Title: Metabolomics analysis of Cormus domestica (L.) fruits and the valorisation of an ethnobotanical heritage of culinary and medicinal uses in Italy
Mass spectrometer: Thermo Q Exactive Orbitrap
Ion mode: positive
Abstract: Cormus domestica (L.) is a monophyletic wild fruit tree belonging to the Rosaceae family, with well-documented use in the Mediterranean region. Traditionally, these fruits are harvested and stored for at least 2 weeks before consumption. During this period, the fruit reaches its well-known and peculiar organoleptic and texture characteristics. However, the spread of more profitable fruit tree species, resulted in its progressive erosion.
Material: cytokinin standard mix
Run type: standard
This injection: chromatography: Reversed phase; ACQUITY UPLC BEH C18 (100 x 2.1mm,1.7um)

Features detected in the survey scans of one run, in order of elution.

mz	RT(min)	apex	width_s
127.0388	1.11	1.6e6	272
123.0439	1.11	9.9e5	265
111.0439	1.11	8.4e5	303
139.0387	1.11	7.8e5	46
148.0391	1.11	7.1e5	225
256.2349	1.11	6.2e5	186
135.0802	1.11	3.9e5	334
153.0544	1.12	8.0e5	2
236.1139	1.13	1.4e6	6
153.0544	1.18	6.9e5	4
153.0544	1.23	6.8e5	2
126.9366	1.26	3.2e5	124
148.9756	1.28	1.3e6	2
170.9968	1.31	3.0e5	122
153.0544	1.33	8.3e5	7
195.9662	1.36	2.6e5	126
229.2159	1.40	3.2e5	128
164.0930	1.42	5.0e5	10
105.0032	1.44	8.7e5	132
153.0545	1.46	7.8e5	5
139.0388	1.46	6.8e5	93
269.2472	1.46	6.1e5	196
227.2002	1.46	6.2e5	211
86.9926	1.47	3.5e5	133
227.9380	1.49	2.9e5	128
146.9440	1.51	2.7e5	118
148.9756	1.52	1.4e6	21
157.0859	1.52	2.7e5	196
153.0544	1.53	7.4e5	3
153.0545	1.56	8.2e5	5
132.9980	1.57	2.6e5	126
135.9452	1.59	3.2e5	113
101.0596	1.66	1.2e6	393
148.9756	1.67	1.4e6	5
153.0545	1.69	7.1e5	4
130.9816	1.72	5.0e5	116
148.9756	1.73	1.4e6	8
153.0545	1.78	7.5e5	6
153.0544	1.81	7.1e5	4
153.0544	1.88	7.3e5	2
153.0545	1.90	8.0e5	5
153.0544	1.98	6.5e5	2
148.9756	1.99	1.4e6	19
153.0545	2.07	7.4e5	5
153.0545	2.11	7.6e5	4
153.0544	2.16	6.6e5	2
148.9756	2.18	1.3e6	15
153.0544	2.19	7.0e5	2
153.0543	2.22	6.3e5	1
153.0545	2.29	7.8e5	8
136.0755	2.29	4.4e5	44
148.9756	2.47	1.3e6	32
136.0755	2.47	3.7e5	7
153.0545	2.50	7.4e5	34
152.1279	2.50	3.0e5	182
149.0595	2.51	2.6e5	273
124.0967	2.54	5.6e5	132
136.0754	2.57	3.6e5	2
178.1224	2.62	1.0e6	163
136.0754	2.63	3.7e5	3
136.0755	2.66	3.7e5	4
194.1174	2.67	1.7e6	187
163.0500	2.72	3.8e5	231
151.0612	2.75	1.4e6	7
139.0388	2.80	5.2e5	7
191.1036	2.81	7.6e5	4
240.1801	2.82	3.0e5	37
130.0554	2.82	3.0e5	52
217.1042	2.83	7.4e5	52
166.1225	2.85	2.6e5	80
172.9780	2.90	1.8e6	3
221.1332	2.92	3.1e5	2
220.2023	2.92	2.7e5	2
221.1332	2.94	4.0e5	2
462.2163	2.94	2.8e5	3
220.2060	2.95	3.2e5	3
219.6644	2.95	2.7e5	2
501.1525	2.95	4.6e5	10
123.0996	2.96	5.6e5	44
220.1526	2.96	4.4e5	4
138.0911	2.97	2.6e5	114
153.0545	2.97	7.1e5	7
146.1538	2.97	4.8e5	39
192.1147	2.97	2.8e5	102
153.0070	2.98	3.1e5	16
164.9770	2.99	3.2e5	372
155.0701	3.00	3.5e5	242
209.9817	3.00	2.7e5	18
172.9779	3.00	1.9e6	4
148.9757	3.00	9.7e5	67
254.2475	3.01	2.4e6	44
174.1309	3.01	1.4e6	235
241.2159	3.01	6.4e5	235
371.1009	3.01	4.7e5	186
319.0782	3.01	2.8e5	3
327.2529	3.01	2.8e5	3
229.1789	3.01	2.6e5	4
218.5420	3.02	4.3e5	4
221.7132	3.02	4.1e5	3
143.0813	3.02	3.0e5	219
